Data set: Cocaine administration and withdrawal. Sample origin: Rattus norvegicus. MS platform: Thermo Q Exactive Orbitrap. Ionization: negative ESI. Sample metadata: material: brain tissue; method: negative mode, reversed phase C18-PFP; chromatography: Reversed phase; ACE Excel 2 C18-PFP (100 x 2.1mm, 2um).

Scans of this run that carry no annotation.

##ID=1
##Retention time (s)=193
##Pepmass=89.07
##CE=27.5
Peak m/z	Abund
88.15	10
88.98	100

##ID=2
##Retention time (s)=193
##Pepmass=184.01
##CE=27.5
Peak m/z	Abund
57.07	7
72.86	7
84.90	5
89.02	47
98.92	9
100.99	7
101.87	8
108.96	14
121.18	11
122.27	6
123.95	11
124.97	15
127.17	7
137.17	15
139.06	100
140.06	31
140.86	20
153.28	7
156.20	5
165.04	93
166.00	36
166.92	5

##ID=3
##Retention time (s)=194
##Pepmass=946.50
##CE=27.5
Peak m/z	Abund
482.27	22
483.40	6
898.50	11
899.51	6
916.52	100
917.60	50
928.48	32
929.52	13

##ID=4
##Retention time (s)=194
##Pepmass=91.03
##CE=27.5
Peak m/z	Abund
58.97	5
70.94	6
88.90	3
91.01	100

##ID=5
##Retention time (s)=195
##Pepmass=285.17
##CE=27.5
Peak m/z	Abund
113.00	8
119.16	7
131.00	100
132.09	13
137.19	6
194.03	17
195.02	8
197.02	54
210.21	62
211.11	14
222.20	18
223.11	16
224.04	11
225.25	7
239.45	11
240.11	50
241.11	79
242.23	14
259.06	8
263.90	9
266.23	29
267.13	58

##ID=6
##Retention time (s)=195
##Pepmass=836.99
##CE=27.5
Peak m/z	Abund
614.21	16
643.38	20
673.14	15
711.26	17
724.40	50
726.69	100
746.14	19
772.93	29
785.41	31
791.04	17
792.25	37
793.77	24
796.14	19
804.54	35
806.00	30
813.32	16
814.19	18
816.23	24
817.91	41
818.93	20
819.63	22
826.31	29

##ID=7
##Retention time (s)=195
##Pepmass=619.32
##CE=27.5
Peak m/z	Abund
208.04	28
211.07	12
226.09	29
365.31	4
409.34	25
460.11	8
482.38	5
489.24	5
504.39	14
505.31	5
518.19	4
558.37	8
569.79	5
575.37	100
576.41	32
587.37	5
600.14	10
601.19	37
602.24	9

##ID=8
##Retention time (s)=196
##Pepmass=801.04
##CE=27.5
Peak m/z	Abund
690.13	100
691.03	8

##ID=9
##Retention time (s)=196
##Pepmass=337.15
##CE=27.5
Peak m/z	Abund
293.05	100
294.06	9

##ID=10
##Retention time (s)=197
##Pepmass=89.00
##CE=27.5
Peak m/z	Abund
88.91	100

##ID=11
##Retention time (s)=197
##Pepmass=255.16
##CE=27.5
Peak m/z	Abund
73.88	10
110.98	7
159.02	11
174.97	8
181.00	9
192.96	7
194.08	9
197.99	13
210.09	12
211.08	100
212.08	16
212.84	13
223.07	7
225.13	7
226.12	20
227.05	11
235.94	25
237.07	48
238.08	6
240.08	43
241.02	7
255.29	67

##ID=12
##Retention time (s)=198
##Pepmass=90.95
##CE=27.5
Peak m/z	Abund
59.01	7
70.97	11
89.04	6
91.06	100

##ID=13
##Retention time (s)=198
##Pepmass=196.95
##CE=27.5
Peak m/z	Abund
124.96	100
153.11	7
154.02	9
164.92	21
180.97	18

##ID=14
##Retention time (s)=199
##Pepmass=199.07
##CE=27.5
Peak m/z	Abund
72.03	5
125.01	18
125.95	17
126.88	87
128.05	4
130.13	6
137.06	5
154.87	24
155.81	6
165.87	4
166.82	12
180.96	100
182.11	11
183.00	23
199.21	49

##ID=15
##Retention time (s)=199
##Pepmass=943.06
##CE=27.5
Peak m/z	Abund
539.37	80
540.30	32
619.21	46
637.27	98
638.24	49
750.40	19
829.35	91
857.82	13
861.35	14
862.44	17
897.89	24
898.98	28
910.90	17
911.66	19
921.16	29
923.20	13
923.91	29
925.00	93
926.00	100
932.60	14
933.89	81
934.61	26

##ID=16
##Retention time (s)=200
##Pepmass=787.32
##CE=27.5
Peak m/z	Abund
737.17	5
743.15	76
743.85	4
748.98	7
769.87	27
770.55	6
775.43	100
776.30	15

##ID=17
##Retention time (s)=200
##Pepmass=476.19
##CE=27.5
Peak m/z	Abund
194.22	4
281.06	100
282.10	9

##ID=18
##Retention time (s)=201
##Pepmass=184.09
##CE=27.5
Peak m/z	Abund
69.02	6
88.84	23
97.17	7
100.99	19
113.03	8
125.04	8
139.02	100
140.02	15
141.13	20
142.88	6
165.01	65
167.20	20
167.93	4

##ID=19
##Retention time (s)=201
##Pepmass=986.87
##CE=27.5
Peak m/z	Abund
865.42	9
905.26	8
912.58	4
940.54	4
942.78	4
963.92	5
968.48	22
969.29	100
970.71	5
977.59	15

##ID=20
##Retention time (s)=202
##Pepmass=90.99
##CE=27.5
Peak m/z	Abund
58.99	6
70.95	8
88.86	4
91.01	100

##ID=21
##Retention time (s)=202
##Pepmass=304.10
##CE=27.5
Peak m/z	Abund
260.09	100

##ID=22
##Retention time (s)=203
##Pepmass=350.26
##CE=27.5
Peak m/z	Abund
211.06	15
245.12	23
263.04	100
264.06	5
332.37	5

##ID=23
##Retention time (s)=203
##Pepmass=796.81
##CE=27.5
Peak m/z	Abund
746.85	5
752.06	34
752.70	52
753.79	6
778.78	27
779.66	23
784.40	39
785.00	100

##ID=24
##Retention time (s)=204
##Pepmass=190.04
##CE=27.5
Peak m/z	Abund
146.33	8
146.94	100
148.01	9
174.99	16
190.01	43

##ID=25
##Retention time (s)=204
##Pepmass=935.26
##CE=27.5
Peak m/z	Abund
539.31	100
540.29	26
541.13	5
557.30	7
619.16	46
620.30	19
637.10	87
638.26	37
639.46	13
729.67	5
891.24	4
902.96	15
904.22	10
913.52	5
915.81	6
916.91	36
917.59	17
918.25	22
919.92	4
920.84	6
926.06	49
927.04	6

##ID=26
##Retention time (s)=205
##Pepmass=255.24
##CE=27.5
Peak m/z	Abund
154.05	11
193.13	75
194.06	5
211.20	5
237.11	100
238.17	15

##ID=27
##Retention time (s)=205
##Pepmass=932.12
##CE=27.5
Peak m/z	Abund
739.63	6
810.26	5
820.67	21
821.39	5
822.10	5
859.33	6
900.73	4
909.24	8
910.33	9
912.68	5
914.31	100
915.16	29
922.94	7

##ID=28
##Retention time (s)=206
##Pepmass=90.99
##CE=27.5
Peak m/z	Abund
58.93	5
71.01	7
89.01	4
90.88	100

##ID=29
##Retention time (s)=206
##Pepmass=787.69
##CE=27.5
Peak m/z	Abund
728.45	5
769.69	11
778.70	100
779.56	12

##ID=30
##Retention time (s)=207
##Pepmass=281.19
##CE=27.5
Peak m/z	Abund
263.08	100

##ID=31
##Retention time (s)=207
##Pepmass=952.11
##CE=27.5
Peak m/z	Abund
730.44	5
898.16	6
907.41	30
913.23	30
914.06	4
919.22	8
922.22	100
922.94	13
928.00	57
928.66	70
933.84	6
934.63	8
937.07	81
938.04	4

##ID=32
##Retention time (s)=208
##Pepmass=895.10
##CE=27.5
Peak m/z	Abund
782.82	4
835.18	6
841.29	6
850.19	26
855.92	13
856.57	14
861.90	5
865.16	98
871.25	100
876.86	7
877.59	6
879.82	64
880.51	43

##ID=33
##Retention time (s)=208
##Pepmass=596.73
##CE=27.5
Peak m/z	Abund
566.61	10
570.67	5
576.65	100
580.57	30
586.46	53

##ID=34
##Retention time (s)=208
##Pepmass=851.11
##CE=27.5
Peak m/z	Abund
739.63	100
740.58	14

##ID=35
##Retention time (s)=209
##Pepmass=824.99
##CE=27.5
Peak m/z	Abund
561.22	5
702.48	6
713.66	8
715.40	5
717.14	25
718.11	6
725.86	15
726.54	7
753.28	5
760.84	24
761.84	9
765.02	100
765.78	29
766.64	5
769.19	9
769.82	9
803.57	8
806.99	6
809.64	20
811.63	26
812.34	13
815.90	7

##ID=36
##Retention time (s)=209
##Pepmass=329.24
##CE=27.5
Peak m/z	Abund
253.23	4
271.15	100
272.16	15
285.09	5
311.15	33
312.31	6

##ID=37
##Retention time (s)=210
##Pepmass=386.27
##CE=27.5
Peak m/z	Abund
271.31	27
272.27	4
311.15	17
328.27	100
329.27	14
342.36	7
368.11	4

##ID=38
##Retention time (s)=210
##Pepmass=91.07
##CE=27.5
Peak m/z	Abund
59.07	6
70.86	8
88.94	4
91.05	100

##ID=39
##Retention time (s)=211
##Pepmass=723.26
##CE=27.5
Peak m/z	Abund
689.22	5
696.70	7
703.16	6
703.80	6
707.20	4
707.84	100
712.08	6

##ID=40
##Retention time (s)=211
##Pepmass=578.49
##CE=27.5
Peak m/z	Abund
477.58	7
483.77	21
562.57	19
566.15	100
569.64	17

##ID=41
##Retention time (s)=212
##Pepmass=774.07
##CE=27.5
Peak m/z	Abund
717.21	5
754.29	22
757.99	11
758.64	100
760.78	4
762.99	6

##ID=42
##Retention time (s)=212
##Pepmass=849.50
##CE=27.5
Peak m/z	Abund
708.29	4
761.25	6
775.62	7
789.73	4
794.28	15
795.04	5
811.53	14
815.59	14
816.20	100

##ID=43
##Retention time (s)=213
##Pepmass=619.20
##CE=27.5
Peak m/z	Abund
483.98	14
603.32	12
606.73	100
610.12	7

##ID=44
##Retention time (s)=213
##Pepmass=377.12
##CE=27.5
Peak m/z	Abund
244.04	5
297.12	100
298.14	16
332.13	11
333.09	4

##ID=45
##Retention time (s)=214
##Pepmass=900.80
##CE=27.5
Peak m/z	Abund
788.02	8
885.75	100
886.65	27

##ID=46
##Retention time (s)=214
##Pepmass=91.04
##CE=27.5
Peak m/z	Abund
58.99	5
70.95	8
89.04	6
91.03	100

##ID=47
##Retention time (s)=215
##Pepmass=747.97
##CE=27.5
Peak m/z	Abund
516.98	11
666.93	6
667.79	5
689.19	17
692.64	13
699.15	7
703.57	100
708.53	8
710.19	14
714.48	97
728.34	6
732.50	64
736.89	23

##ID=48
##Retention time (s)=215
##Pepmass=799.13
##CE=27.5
Peak m/z	Abund
749.96	4
754.42	51
760.84	10
765.17	100
765.95	20
775.72	13
782.71	5
783.38	31
787.67	21
788.36	5

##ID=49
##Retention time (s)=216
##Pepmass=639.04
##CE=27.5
Peak m/z	Abund
472.26	5
516.80	21
599.92	7
603.26	100
611.94	37
617.92	10
622.52	8
626.52	57
628.99	4
630.01	22

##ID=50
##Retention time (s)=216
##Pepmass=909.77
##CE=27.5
Peak m/z	Abund
457.21	100
714.23	16
742.73	17
752.08	36
765.36	36
775.14	50
778.32	27
781.14	14
786.88	14
792.34	31
798.98	27
847.00	34
862.41	21
864.22	22
866.09	26
885.43	44
886.50	45
890.23	21
892.14	15
892.79	70
899.11	21
901.94	35

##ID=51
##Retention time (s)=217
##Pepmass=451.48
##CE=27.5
Peak m/z	Abund
225.15	100
226.24	12
367.21	13
433.34	50
434.40	16

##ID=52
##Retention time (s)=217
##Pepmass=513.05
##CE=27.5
Peak m/z	Abund
451.44	100
494.45	10
495.34	10
496.47	7

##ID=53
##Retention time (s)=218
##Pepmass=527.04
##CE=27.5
Peak m/z	Abund
259.15	6
301.29	24
352.00	8
363.31	9
377.71	10
390.44	7
397.34	14
411.40	7
423.19	7
434.74	13
438.17	6
446.36	15
451.52	100
482.43	24
483.23	24
493.04	19
494.50	6
497.55	9
507.69	15
509.16	41
510.15	23
516.84	8

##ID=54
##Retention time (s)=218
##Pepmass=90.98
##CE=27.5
Peak m/z	Abund
59.00	6
70.98	6
89.01	5
91.06	100

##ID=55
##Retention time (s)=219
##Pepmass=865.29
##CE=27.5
Peak m/z	Abund
454.43	7
606.22	8
612.86	9
613.54	9
632.43	5
633.18	5
641.55	100
642.57	19
772.56	8
806.49	4
809.49	4
821.05	9
828.42	6
834.65	6
841.90	8
842.99	5
847.48	4
856.05	16

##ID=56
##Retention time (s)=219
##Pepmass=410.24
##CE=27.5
Peak m/z	Abund
127.98	32
219.12	11
263.17	66
264.20	11
281.14	54
282.25	9
329.11	6
348.17	5
374.28	4
391.24	4
392.22	100
393.27	18

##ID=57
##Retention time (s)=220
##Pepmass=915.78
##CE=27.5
Peak m/z	Abund
871.35	6
897.76	10
898.72	6
906.74	100
907.76	15

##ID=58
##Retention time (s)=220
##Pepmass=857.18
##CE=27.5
Peak m/z	Abund
716.95	9
746.38	7
792.51	10
793.32	4
796.70	23
797.33	100
801.51	20
802.23	7
840.06	7
843.62	5

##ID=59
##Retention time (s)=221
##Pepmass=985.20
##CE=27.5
Peak m/z	Abund
900.78	19
909.73	54
910.51	15
918.71	14
927.37	10
966.76	100
967.76	26

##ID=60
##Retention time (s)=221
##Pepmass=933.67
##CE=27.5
Peak m/z	Abund
591.33	6
646.12	8
674.57	10
681.65	31
701.32	7
709.16	10
710.11	100
711.03	13
758.57	6
767.38	4
768.14	7
833.84	7
856.22	4
916.93	4
924.78	14

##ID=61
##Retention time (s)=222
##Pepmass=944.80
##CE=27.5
Peak m/z	Abund
542.35	6
613.48	11
637.62	6
657.84	6
659.36	6
692.36	18
693.03	14
720.10	5
721.13	100
721.91	12
722.58	6
770.11	7
778.63	27
779.61	7
831.75	15
832.58	10
833.74	7
844.93	11
913.68	6
914.61	6
928.98	9
935.70	9

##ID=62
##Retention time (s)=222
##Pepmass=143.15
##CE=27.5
Peak m/z	Abund
125.13	1
142.98	100

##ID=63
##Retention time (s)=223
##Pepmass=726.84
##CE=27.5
Peak m/z	Abund
695.99	12
700.11	6
706.85	16
711.26	100
713.36	5
